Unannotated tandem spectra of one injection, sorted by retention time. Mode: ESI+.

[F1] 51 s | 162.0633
m/z (Th) & height \\
116.054 & 1000 \\
89.044 & 645 \\
134.064 & 567 \\
103.058 & 539 \\
120.085 & 528 \\
144.051 & 389 \\
107.054 & 284 \\
133.056 & 240 \\
105.051 & 213 \\
104.053 & 169 \\
117.059 & 167 \\
106.069 & 130 \\
79.059 & 124 \\
91.060 & 114 \\
77.042 & 97 \\
95.053 & 93 \\
160.043 & 63 \\
145.050 & 45 \\
80.056 & 43 \\
109.026 & 43 \\
117.040 & 42 \\
93.072 & 41 \\

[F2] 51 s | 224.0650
m/z (Th) & height \\
162.059 & 1000 \\
134.064 & 216 \\
144.049 & 194 \\
116.054 & 111 \\
164.038 & 82 \\
163.062 & 64 \\
106.069 & 42 \\
107.054 & 34 \\

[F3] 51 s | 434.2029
m/z (Th) & height \\
169.101 & 1000 \\
201.073 & 652 \\
392.182 & 489 \\
323.162 & 368 \\
127.091 & 312 \\
152.061 & 261 \\
416.181 & 243 \\
272.145 & 242 \\
257.199 & 203 \\
306.133 & 195 \\
374.169 & 188 \\
235.061 & 167 \\
120.085 & 164 \\
240.175 & 152 \\
289.172 & 152 \\
183.116 & 148 \\
137.049 & 148 \\
417.163 & 139 \\
112.045 & 124 \\
166.090 & 120 \\
153.044 & 119 \\
159.063 & 118 \\

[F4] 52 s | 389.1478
m/z (Th) & height \\
120.085 & 1000 \\
166.090 & 619 \\
121.088 & 103 \\
162.059 & 76 \\
167.094 & 56 \\
149.064 & 48 \\
131.053 & 46 \\

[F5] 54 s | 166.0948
m/z (Th) & height \\
120.085 & 1000 \\
103.059 & 754 \\
105.049 & 114 \\
121.088 & 78 \\
91.059 & 76 \\
93.074 & 68 \\
104.062 & 57 \\
95.054 & 50 \\
77.044 & 50 \\
79.059 & 47 \\

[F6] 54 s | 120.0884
m/z (Th) & height \\
103.058 & 1000 \\
105.049 & 676 \\
91.059 & 470 \\
77.044 & 331 \\
95.054 & 248 \\
120.084 & 145 \\
104.062 & 107 \\
102.051 & 75 \\
118.068 & 53 \\
92.063 & 49 \\
93.074 & 30 \\

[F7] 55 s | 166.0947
m/z (Th) & height \\
120.085 & 1000 \\
103.059 & 753 \\
105.049 & 109 \\
91.059 & 80 \\
121.088 & 80 \\
93.075 & 68 \\
104.062 & 59 \\
95.054 & 47 \\
79.059 & 47 \\
77.044 & 46 \\

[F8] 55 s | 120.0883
m/z (Th) & height \\
103.058 & 1000 \\
105.049 & 738 \\
91.059 & 523 \\
77.044 & 394 \\
95.054 & 360 \\
120.085 & 218 \\
104.062 & 103 \\
102.051 & 101 \\
118.070 & 93 \\
106.052 & 72 \\
78.048 & 39 \\
92.062 & 35 \\
117.062 & 33 \\
93.075 & 31 \\

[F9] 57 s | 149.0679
m/z (Th) & height \\
103.059 & 1000 \\
105.049 & 645 \\
95.054 & 355 \\
107.055 & 323 \\
79.059 & 242 \\
77.043 & 202 \\
91.060 & 143 \\
104.061 & 101 \\
84.049 & 97 \\
93.075 & 65 \\
102.048 & 63 \\
100.081 & 55 \\
86.998 & 55 \\
120.086 & 55 \\
78.051 & 53 \\
107.076 & 48 \\
132.051 & 48 \\

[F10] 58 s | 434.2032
m/z (Th) & height \\
169.101 & 1000 \\
201.072 & 681 \\
127.090 & 374 \\
392.181 & 360 \\
323.160 & 340 \\
153.044 & 234 \\
306.133 & 211 \\
416.182 & 198 \\
272.147 & 184 \\
257.199 & 165 \\
374.171 & 161 \\
240.174 & 161 \\
235.061 & 145 \\
159.062 & 145 \\
183.116 & 140 \\
120.085 & 138 \\
289.172 & 138 \\
170.104 & 121 \\
304.116 & 106 \\
347.158 & 101 \\
72.086 & 97 \\
112.043 & 95 \\

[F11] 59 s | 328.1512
m/z (Th) & height \\
120.085 & 1000 \\
166.090 & 583 \\
132.085 & 235 \\
264.125 & 226 \\
292.121 & 172 \\
310.130 & 95 \\
246.115 & 80 \\
161.071 & 78 \\
178.090 & 70 \\
103.060 & 69 \\
202.092 & 65 \\
110.075 & 62 \\
143.061 & 61 \\
136.082 & 55 \\
131.053 & 52 \\
165.062 & 49 \\
311.134 & 48 \\
167.096 & 47 \\
198.094 & 47 \\
149.065 & 45 \\
244.100 & 43 \\
265.132 & 42 \\

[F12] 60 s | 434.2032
m/z (Th) & height \\
169.101 & 1000 \\
201.073 & 692 \\
392.180 & 434 \\
127.091 & 368 \\
323.160 & 341 \\
416.180 & 242 \\
257.200 & 229 \\
306.134 & 218 \\
289.171 & 196 \\
272.145 & 194 \\
374.172 & 155 \\
159.062 & 150 \\
240.174 & 144 \\
235.060 & 143 \\
183.117 & 138 \\
375.156 & 109 \\
153.044 & 106 \\
170.104 & 104 \\
112.116 & 97 \\
417.168 & 96 \\
72.087 & 92 \\
393.185 & 88 \\

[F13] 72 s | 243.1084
m/z (Th) & height \\
127.054 & 1000 \\
86.102 & 120 \\
110.027 & 105 \\
84.086 & 103 \\
117.059 & 98 \\
84.049 & 97 \\
120.085 & 92 \\
110.075 & 81 \\
109.042 & 80 \\
128.059 & 75 \\
116.074 & 57 \\
98.064 & 53 \\
91.061 & 52 \\
94.069 & 51 \\
99.054 & 50 \\
69.039 & 49 \\
162.055 & 49 \\
151.072 & 47 \\

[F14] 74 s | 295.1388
m/z (Th) & height \\
120.085 & 1000 \\
152.062 & 241 \\
84.086 & 173 \\
130.090 & 134 \\
147.117 & 95 \\
193.104 & 72 \\
86.098 & 70 \\
149.028 & 66 \\
162.057 & 59 \\
160.082 & 56 \\
130.070 & 53 \\
129.109 & 50 \\
212.065 & 49 \\

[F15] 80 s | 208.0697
m/z (Th) & height \\
146.064 & 1000 \\
128.053 & 423 \\
148.043 & 119 \\
118.069 & 101 \\
162.059 & 100 \\
147.067 & 72 \\
129.056 & 42 \\
91.060 & 37 \\
144.048 & 33 \\
103.058 & 33 \\

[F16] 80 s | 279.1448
m/z (Th) & height \\
136.080 & 1000 \\
116.075 & 321 \\
91.059 & 194 \\
119.053 & 179 \\
134.062 & 132 \\
235.149 & 112 \\
72.085 & 102 \\
165.058 & 92 \\
120.084 & 83 \\
166.074 & 73 \\
137.087 & 71 \\
147.047 & 71 \\
236.015 & 69 \\
254.028 & 68 \\
70.069 & 67 \\
172.042 & 56 \\
118.070 & 50 \\
107.053 & 46 \\
247.018 & 39 \\
123.049 & 37 \\
130.092 & 36 \\
169.140 & 35 \\

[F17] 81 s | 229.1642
m/z (Th) & height \\
70.070 & 1000 \\
146.064 & 222 \\
128.052 & 159 \\
84.086 & 149 \\
192.053 & 141 \\
117.060 & 76 \\
130.069 & 71 \\
220.031 & 62 \\
86.101 & 57 \\
202.024 & 57 \\
145.057 & 48 \\
118.068 & 47 \\

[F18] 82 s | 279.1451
m/z (Th) & height \\
136.079 & 1000 \\
116.075 & 263 \\
119.054 & 236 \\
91.059 & 135 \\
137.085 & 81 \\
236.016 & 79 \\
72.086 & 76 \\
235.147 & 73 \\
166.077 & 73 \\
84.085 & 72 \\
134.063 & 59 \\
123.051 & 52 \\
110.074 & 41 \\
130.084 & 40 \\
165.059 & 37 \\
147.046 & 36 \\
254.028 & 34 \\
149.026 & 32 \\
146.062 & 32 \\

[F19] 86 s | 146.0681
m/z (Th) & height \\
128.054 & 1000 \\
91.059 & 536 \\
129.050 & 384 \\
146.065 & 350 \\
117.062 & 279 \\
105.049 & 264 \\
118.068 & 242 \\
77.044 & 109 \\
103.059 & 85 \\
130.043 & 75 \\
101.044 & 71 \\
95.053 & 48 \\
92.063 & 40 \\
102.043 & 35 \\

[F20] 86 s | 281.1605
m/z (Th) & height \\
136.080 & 1000 \\
119.053 & 202 \\
91.059 & 162 \\
166.076 & 156 \\
134.065 & 143 \\
235.146 & 139 \\
116.075 & 139 \\
72.085 & 109 \\
147.048 & 86 \\
146.063 & 76 \\
137.082 & 55 \\
182.085 & 54 \\
176.072 & 54 \\
165.060 & 47 \\
107.054 & 45 \\
148.077 & 43 \\
118.069 & 42 \\
167.080 & 40 \\
123.052 & 35 \\
159.096 & 31 \\

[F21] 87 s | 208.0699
m/z (Th) & height \\
146.064 & 1000 \\
128.054 & 450 \\
148.043 & 113 \\
118.069 & 103 \\
147.068 & 71 \\
162.058 & 54 \\
129.054 & 43 \\
91.059 & 37 \\

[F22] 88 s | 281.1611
m/z (Th) & height \\
136.080 & 1000 \\
116.075 & 259 \\
235.147 & 224 \\
166.076 & 160 \\
119.054 & 155 \\
134.063 & 135 \\
91.059 & 126 \\
137.082 & 117 \\
165.061 & 116 \\
72.086 & 115 \\
147.048 & 110 \\
70.069 & 98 \\
182.087 & 86 \\
176.074 & 55 \\
107.052 & 53 \\
123.050 & 53 \\
148.080 & 43 \\
146.064 & 42 \\
135.068 & 39 \\
120.057 & 38 \\
120.085 & 38 \\

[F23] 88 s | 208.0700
m/z (Th) & height \\
146.064 & 1000 \\
128.053 & 442 \\
148.044 & 134 \\
162.058 & 117 \\
118.070 & 103 \\
147.067 & 95 \\
144.048 & 58 \\
91.059 & 52 \\
129.055 & 39 \\

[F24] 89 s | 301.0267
m/z (Th) & height \\
186.093 & 1000 \\
221.061 & 691 \\
185.085 & 327 \\
108.073 & 229 \\
86.102 & 163 \\
223.059 & 133 \\
204.035 & 120 \\
187.097 & 106 \\
84.085 & 85 \\
219.045 & 84 \\
222.063 & 73 \\
219.973 & 69 \\
206.034 & 68 \\
146.064 & 67 \\
110.075 & 55 \\
107.064 & 52 \\
168.057 & 51 \\
159.083 & 41 \\
169.066 & 38 \\
170.077 & 36 \\
188.096 & 34 \\
176.085 & 32 \\

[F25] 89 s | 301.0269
m/z (Th) & height \\
186.094 & 1000 \\
221.062 & 548 \\
185.086 & 312 \\
108.073 & 205 \\
223.060 & 153 \\
204.036 & 134 \\
187.098 & 129 \\
219.046 & 113 \\
107.066 & 77 \\
219.973 & 74 \\
127.052 & 59 \\
86.102 & 59 \\
222.065 & 55 \\
169.067 & 54 \\
146.066 & 43 \\
84.084 & 41 \\
237.982 & 40 \\
110.076 & 37 \\
143.122 & 37 \\
170.073 & 35 \\
129.104 & 32 \\
154.093 & 32 \\

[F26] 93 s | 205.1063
m/z (Th) & height \\
146.064 & 1000 \\
118.069 & 854 \\
143.078 & 488 \\
144.084 & 432 \\
132.085 & 324 \\
142.070 & 266 \\
130.069 & 214 \\
188.075 & 183 \\
159.096 & 175 \\
170.063 & 155 \\
115.059 & 152 \\
117.060 & 132 \\
117.073 & 117 \\
162.060 & 100 \\
91.059 & 96 \\
147.067 & 82 \\
155.065 & 68 \\
145.085 & 59 \\
144.049 & 54 \\
119.072 & 51 \\
128.056 & 42 \\
171.067 & 34 \\

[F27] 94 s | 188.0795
m/z (Th) & height \\
118.069 & 1000 \\
143.077 & 860 \\
146.065 & 448 \\
115.059 & 410 \\
144.084 & 322 \\
91.058 & 223 \\
142.070 & 213 \\
117.062 & 200 \\
170.064 & 115 \\
119.072 & 82 \\
155.065 & 74 \\
116.065 & 64 \\
84.085 & 63 \\

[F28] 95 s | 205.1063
m/z (Th) & height \\
146.064 & 1000 \\
118.069 & 979 \\
144.084 & 508 \\
143.077 & 495 \\
132.085 & 321 \\
142.070 & 235 \\
130.070 & 193 \\
170.064 & 189 \\
188.075 & 178 \\
115.059 & 175 \\
159.096 & 159 \\
117.062 & 126 \\
91.059 & 84 \\
147.068 & 83 \\
119.073 & 74 \\
155.065 & 52 \\
160.080 & 35 \\
145.089 & 30 \\

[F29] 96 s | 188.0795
m/z (Th) & height \\
118.069 & 1000 \\
143.077 & 797 \\
115.059 & 382 \\
146.064 & 361 \\
144.084 & 312 \\
142.069 & 249 \\
91.059 & 193 \\
117.062 & 170 \\
170.064 & 115 \\
119.072 & 68 \\
116.064 & 59 \\
155.065 & 58 \\
84.086 & 32 \\
147.068 & 32 \\

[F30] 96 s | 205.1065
m/z (Th) & height \\
146.064 & 1000 \\
118.069 & 993 \\
143.077 & 463 \\
144.084 & 421 \\
132.085 & 285 \\
142.069 & 222 \\
170.064 & 190 \\
130.069 & 185 \\
115.059 & 178 \\
159.096 & 161 \\
188.074 & 158 \\
117.063 & 119 \\
147.067 & 78 \\
91.059 & 73 \\
119.073 & 62 \\
155.064 & 49 \\
160.080 & 42 \\
145.088 & 35 \\

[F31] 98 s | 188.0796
m/z (Th) & height \\
118.069 & 1000 \\
143.077 & 815 \\
115.059 & 410 \\
146.064 & 392 \\
144.084 & 302 \\
142.069 & 260 \\
117.063 & 218 \\
91.059 & 215 \\
170.063 & 104 \\
116.063 & 72 \\
119.072 & 65 \\
155.065 & 58 \\

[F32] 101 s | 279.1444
m/z (Th) & height \\
136.080 & 1000 \\
116.075 & 200 \\
91.058 & 199 \\
119.053 & 165 \\
235.145 & 127 \\
134.064 & 106 \\
70.071 & 99 \\
137.084 & 97 \\
118.091 & 79 \\
123.083 & 68 \\
107.053 & 63 \\
120.085 & 62 \\
105.074 & 43 \\
176.077 & 40 \\
133.067 & 35 \\
147.045 & 33 \\
149.026 & 32 \\
100.082 & 30 \\
148.077 & 30 \\

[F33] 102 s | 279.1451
m/z (Th) & height \\
136.080 & 1000 \\
91.059 & 203 \\
116.074 & 197 \\
119.053 & 134 \\
100.080 & 73 \\
120.085 & 58 \\
118.090 & 56 \\
137.083 & 48 \\
107.053 & 48 \\
70.070 & 47 \\
134.066 & 43 \\
110.076 & 42 \\
84.086 & 30 \\

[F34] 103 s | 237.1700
m/z (Th) & height \\
107.053 & 1000 \\
120.085 & 448 \\
220.136 & 305 \\
149.065 & 105 \\
121.067 & 76 \\
166.089 & 76 \\
132.048 & 63 \\
72.087 & 62 \\
103.059 & 55 \\
70.071 & 46 \\
110.074 & 46 \\
129.106 & 44 \\
175.123 & 44 \\
79.059 & 40 \\

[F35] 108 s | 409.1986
m/z (Th) & height \\
188.075 & 1000 \\
146.064 & 194 \\
205.101 & 194 \\
189.081 & 135 \\
136.079 & 87 \\
144.084 & 65 \\
186.117 & 63 \\
159.099 & 49 \\
132.086 & 46 \\
170.062 & 43 \\
120.085 & 40 \\
140.072 & 35 \\
157.078 & 35 \\
130.070 & 35 \\
86.101 & 34 \\

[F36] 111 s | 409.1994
m/z (Th) & height \\
188.074 & 1000 \\
146.064 & 280 \\
205.102 & 254 \\
189.077 & 147 \\
159.096 & 124 \\
206.105 & 67 \\
144.084 & 43 \\
136.080 & 42 \\
203.109 & 40 \\
188.046 & 35 \\
118.070 & 34 \\

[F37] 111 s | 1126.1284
m/z (Th) & height \\
188.074 & 1000 \\
205.101 & 633 \\
922.011 & 326 \\
189.078 & 115 \\
206.103 & 90 \\
923.014 & 54 \\
146.064 & 34 \\

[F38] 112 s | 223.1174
m/z (Th) & height \\
120.085 & 1000 \\
186.093 & 152 \\
108.072 & 138 \\
103.058 & 136 \\
185.085 & 120 \\
121.089 & 104 \\
107.063 & 84 \\
166.091 & 48 \\
137.062 & 31 \\

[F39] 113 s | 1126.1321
m/z (Th) & height \\
188.074 & 1000 \\
205.101 & 717 \\
922.011 & 380 \\
189.078 & 150 \\
206.103 & 96 \\
923.011 & 73 \\
146.064 & 47 \\

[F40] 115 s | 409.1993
m/z (Th) & height \\
188.074 & 1000 \\
205.101 & 253 \\
146.064 & 245 \\
189.078 & 148 \\
159.093 & 91 \\
144.087 & 42 \\
120.084 & 35 \\
206.104 & 34 \\

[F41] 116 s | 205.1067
m/z (Th) & height \\
118.069 & 1000 \\
146.064 & 904 \\
143.077 & 458 \\
144.085 & 431 \\
132.085 & 307 \\
142.069 & 228 \\
115.058 & 193 \\
130.069 & 185 \\
170.064 & 175 \\
159.096 & 161 \\
188.074 & 144 \\
117.062 & 141 \\
91.059 & 85 \\
119.072 & 63 \\
147.067 & 63 \\
155.064 & 50 \\
145.088 & 33 \\
160.080 & 33 \\
116.062 & 32 \\

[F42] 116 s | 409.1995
m/z (Th) & height \\
188.074 & 1000 \\
146.064 & 257 \\
205.100 & 207 \\
189.078 & 125 \\
144.085 & 59 \\
159.094 & 49 \\
136.079 & 40 \\
147.068 & 40 \\
132.086 & 31 \\

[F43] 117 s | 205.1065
m/z (Th) & height \\
118.069 & 1000 \\
146.064 & 947 \\
143.077 & 502 \\
144.084 & 455 \\
132.085 & 324 \\
142.069 & 247 \\
130.069 & 196 \\
115.059 & 190 \\
170.064 & 183 \\
159.096 & 166 \\
188.074 & 139 \\
117.063 & 132 \\
91.059 & 76 \\
119.073 & 68 \\
147.067 & 66 \\
155.064 & 58 \\
145.088 & 38 \\
116.062 & 33 \\
160.080 & 31 \\

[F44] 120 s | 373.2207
m/z (Th) & height \\
215.142 & 1000 \\
70.070 & 277 \\
188.076 & 128 \\
197.129 & 112 \\
157.099 & 107 \\
216.102 & 103 \\
244.096 & 93 \\
157.065 & 76 \\
132.106 & 74 \\
98.027 & 63 \\
261.055 & 61 \\
141.069 & 60 \\
84.046 & 60 \\
277.127 & 58 \\
87.059 & 55 \\
136.047 & 55 \\
371.216 & 54 \\
159.080 & 51 \\
138.060 & 50 \\
110.075 & 49 \\
181.063 & 49 \\

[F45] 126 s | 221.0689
m/z (Th) & height \\
186.094 & 1000 \\
185.086 & 530 \\
108.072 & 480 \\
107.064 & 148 \\
187.097 & 69 \\
169.067 & 61 \\
130.068 & 55 \\
151.015 & 48 \\

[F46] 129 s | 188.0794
m/z (Th) & height \\
118.069 & 1000 \\
143.076 & 767 \\
146.063 & 366 \\
144.084 & 335 \\
115.058 & 326 \\
142.069 & 293 \\
91.059 & 198 \\
117.062 & 148 \\
170.065 & 92 \\
155.065 & 84 \\
116.062 & 62 \\
128.055 & 43 \\
84.086 & 30 \\

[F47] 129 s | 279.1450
m/z (Th) & height \\
136.079 & 1000 \\
116.075 & 256 \\
119.053 & 158 \\
91.058 & 157 \\
137.083 & 83 \\
70.070 & 63 \\
120.084 & 39 \\

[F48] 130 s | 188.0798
m/z (Th) & height \\
118.069 & 1000 \\
143.077 & 813 \\
144.084 & 463 \\
115.058 & 411 \\
146.064 & 407 \\
142.070 & 269 \\
117.062 & 225 \\
91.058 & 191 \\
170.063 & 130 \\
119.072 & 106 \\
116.063 & 69 \\
141.061 & 63 \\
155.064 & 62 \\
145.086 & 51 \\
127.061 & 37 \\

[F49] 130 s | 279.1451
m/z (Th) & height \\
136.080 & 1000 \\
116.074 & 258 \\
119.053 & 197 \\
91.059 & 158 \\
137.082 & 79 \\
120.085 & 56 \\
70.070 & 51 \\

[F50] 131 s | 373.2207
m/z (Th) & height \\
215.142 & 1000 \\
86.101 & 125 \\
70.071 & 123 \\
216.146 & 121 \\
197.131 & 104 \\
84.050 & 82 \\
157.063 & 72 \\
102.058 & 65 \\
133.065 & 63 \\
216.101 & 60 \\
199.076 & 59 \\
113.074 & 59 \\
131.085 & 56 \\
169.137 & 54 \\
157.101 & 53 \\
167.083 & 49 \\
244.094 & 47 \\
159.079 & 46 \\
139.056 & 45 \\
185.098 & 44 \\
281.114 & 43 \\
181.067 & 43 \\

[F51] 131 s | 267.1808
m/z (Th) & height \\
137.064 & 1000 \\
120.085 & 173 \\
250.147 & 158 \\
179.075 & 86 \\
72.087 & 77 \\
138.067 & 54 \\
166.091 & 35 \\
151.078 & 30 \\

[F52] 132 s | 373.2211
m/z (Th) & height \\
215.143 & 1000 \\
131.085 & 136 \\
216.145 & 133 \\
70.071 & 125 \\
167.085 & 105 \\
216.104 & 104 \\
102.061 & 86 \\
86.102 & 78 \\
157.064 & 66 \\
181.065 & 65 \\
169.139 & 59 \\
157.102 & 58 \\
197.129 & 57 \\
121.032 & 55 \\
132.107 & 54 \\
182.049 & 53 \\
133.064 & 53 \\
198.092 & 46 \\
199.073 & 42 \\
153.070 & 40 \\
139.053 & 39 \\
330.996 & 36 \\

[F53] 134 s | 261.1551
m/z (Th) & height \\
84.050 & 1000 \\
86.101 & 722 \\
198.116 & 382 \\
132.106 & 344 \\
130.053 & 284 \\
142.054 & 234 \\
170.121 & 225 \\
244.124 & 189 \\
87.105 & 105 \\
102.059 & 103 \\
231.022 & 88 \\
136.079 & 82 \\
146.065 & 76 \\
120.086 & 74 \\
189.128 & 74 \\
132.084 & 71 \\
143.121 & 69 \\
129.106 & 63 \\
144.085 & 62 \\
114.057 & 57 \\
85.032 & 57 \\
118.067 & 57 \\

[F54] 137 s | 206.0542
m/z (Th) & height \\
178.054 & 1000 \\
132.049 & 757 \\
146.063 & 260 \\
160.044 & 222 \\
118.068 & 176 \\
143.077 & 111 \\
144.083 & 97 \\
142.069 & 70 \\
132.086 & 66 \\
170.063 & 61 \\
159.095 & 58 \\
179.056 & 58 \\
105.040 & 52 \\
188.075 & 45 \\
133.055 & 44 \\
162.060 & 40 \\
130.072 & 39 \\
148.039 & 36 \\
119.073 & 36 \\
104.054 & 33 \\
116.057 & 30 \\

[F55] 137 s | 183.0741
m/z (Th) & height \\
123.049 & 1000 \\
137.064 & 795 \\
113.968 & 242 \\
91.060 & 208 \\
109.068 & 131 \\
131.978 & 129 \\
119.052 & 121 \\
136.956 & 104 \\
97.974 & 102 \\
69.002 & 97 \\
95.054 & 90 \\
124.054 & 69 \\
159.975 & 56 \\
138.065 & 49 \\
92.059 & 49 \\
136.080 & 46 \\

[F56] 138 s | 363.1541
m/z (Th) & height \\
304.096 & 1000 \\
278.115 & 385 \\
260.105 & 324 \\
305.099 & 157 \\
110.076 & 96 \\
144.084 & 66 \\
150.060 & 64 \\
232.111 & 60 \\
113.077 & 59 \\
233.098 & 57 \\
111.061 & 53 \\
86.101 & 52 \\
167.112 & 49 \\
120.073 & 44 \\
119.087 & 44 \\
165.058 & 43 \\
132.086 & 43 \\
132.109 & 42 \\
86.039 & 41 \\
304.047 & 41 \\
156.087 & 40 \\
137.061 & 39 \\

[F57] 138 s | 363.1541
m/z (Th) & height \\
304.095 & 1000 \\
278.116 & 463 \\
260.108 & 246 \\
86.040 & 130 \\
305.095 & 123 \\
150.057 & 58 \\
261.111 & 56 \\
176.076 & 55 \\
86.101 & 53 \\
205.101 & 47 \\
276.100 & 47 \\
232.110 & 46 \\
231.078 & 44 \\
233.093 & 39 \\
257.038 & 38 \\
130.091 & 36 \\
178.137 & 35 \\
156.082 & 35 \\
110.075 & 34 \\
167.088 & 33 \\
132.087 & 33 \\
215.141 & 31 \\

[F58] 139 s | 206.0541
m/z (Th) & height \\
178.053 & 1000 \\
132.048 & 879 \\
160.043 & 209 \\
146.065 & 154 \\
118.068 & 121 \\
148.042 & 91 \\
143.077 & 89 \\
159.095 & 65 \\
144.085 & 61 \\
104.054 & 60 \\
179.056 & 60 \\
162.061 & 59 \\
133.051 & 54 \\
206.051 & 52 \\
105.038 & 40 \\
188.074 & 35 \\
132.086 & 33 \\

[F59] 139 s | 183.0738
m/z (Th) & height \\
123.048 & 1000 \\
137.064 & 747 \\
109.069 & 201 \\
91.059 & 159 \\
95.053 & 148 \\
113.968 & 144 \\
119.053 & 143 \\
97.973 & 141 \\
81.074 & 99 \\
118.943 & 79 \\
124.053 & 72 \\
138.066 & 59 \\
136.957 & 49 \\
136.082 & 48 \\
115.984 & 41 \\

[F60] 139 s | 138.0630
m/z (Th) & height \\
138.059 & 1000 \\
96.049 & 346 \\
78.039 & 270 \\
79.048 & 150 \\
124.043 & 103 \\
91.058 & 96 \\
108.047 & 81 \\
94.047 & 59 \\
80.053 & 45 \\
109.057 & 44 \\

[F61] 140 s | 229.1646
m/z (Th) & height \\
116.076 & 1000 \\
86.101 & 688 \\
70.071 & 396 \\
158.088 & 121 \\
69.076 & 86 \\
116.053 & 67 \\
110.074 & 62 \\
72.087 & 55 \\
184.100 & 48 \\
136.080 & 46 \\

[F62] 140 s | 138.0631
m/z (Th) & height \\
79.047 & 1000 \\
78.039 & 960 \\
96.048 & 888 \\
108.048 & 520 \\
124.043 & 402 \\
80.054 & 235 \\
123.047 & 129 \\

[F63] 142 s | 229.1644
m/z (Th) & height \\
116.075 & 1000 \\
86.101 & 674 \\
70.070 & 418 \\
158.088 & 139 \\
110.076 & 100 \\
117.076 & 50 \\
72.087 & 50 \\
84.086 & 50 \\
147.117 & 47 \\
149.063 & 47 \\
187.128 & 41 \\

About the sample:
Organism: Mus musculus
Mass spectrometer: impact
Preparation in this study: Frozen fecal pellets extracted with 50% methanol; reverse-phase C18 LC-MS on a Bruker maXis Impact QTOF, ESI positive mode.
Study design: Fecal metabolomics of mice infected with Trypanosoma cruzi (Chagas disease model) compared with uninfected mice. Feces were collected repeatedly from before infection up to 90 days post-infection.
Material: feces
Infection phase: post
Extract: 50% methanol
Treatment: uninfected control
Health: healthy
Method: LC-MS C18 positive ESI, maXis Impact
Time: day 17 post-infection
Latitude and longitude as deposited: 32.84 N, 117.26 W
